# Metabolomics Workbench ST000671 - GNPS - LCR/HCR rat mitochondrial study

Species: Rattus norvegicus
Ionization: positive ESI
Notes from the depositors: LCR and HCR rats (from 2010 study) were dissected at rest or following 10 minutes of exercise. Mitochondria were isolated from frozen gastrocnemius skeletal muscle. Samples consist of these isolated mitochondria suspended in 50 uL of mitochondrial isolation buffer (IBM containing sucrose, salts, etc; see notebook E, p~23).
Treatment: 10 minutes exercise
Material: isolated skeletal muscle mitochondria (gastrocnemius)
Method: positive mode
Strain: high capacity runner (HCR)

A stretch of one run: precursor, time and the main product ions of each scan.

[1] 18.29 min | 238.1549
        mass    Abundance
=========================
     84.0826           13
     88.1145           29
    154.0945           13
    175.0941           27
    196.1458           14
    238.1548          100

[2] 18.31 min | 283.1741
        mass    Abundance
=========================
    102.9675           64
    114.9623           40
    162.9890           51
    163.0273          100
    216.9483            8
    223.0412           13
    223.0840           26
    227.0865            9

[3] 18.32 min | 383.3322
        mass    Abundance
=========================
    112.9187           12
    130.9330           41
    154.9322           13
    172.9448           12
    172.9763           23
    278.9641           13
    322.9535           13
    322.9901           86
    339.0086           29
    383.3312          100

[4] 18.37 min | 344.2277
        mass    Abundance
=========================
     98.9839           35
    152.0651            5
    153.0690            4
    174.9921           23
    215.0208            4
    251.0012           38
    327.0092           93
    327.0787          100
    327.2068           16

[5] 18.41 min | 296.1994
        mass    Abundance
=========================
    149.0246           15
    191.0973           15
    240.0714           25
    279.1544            4
    296.2004          100

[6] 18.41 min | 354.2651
        mass    Abundance
=========================
     57.0748           11
    232.9197           60
    294.0851            5
    354.2647          100

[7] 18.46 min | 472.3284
        mass    Abundance
=========================
    315.1839           64
    427.3015          100

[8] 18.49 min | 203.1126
        mass    Abundance
=========================
     82.9998           32
     83.0117            4
    101.0107           51
    125.0421            8
    143.0141            6
    143.0213            9
    143.0294            9
    143.0546          100
    161.0676            9
    203.1149           52

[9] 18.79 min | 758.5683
        mass    Abundance
=========================
    184.0730           18
    758.5684          100
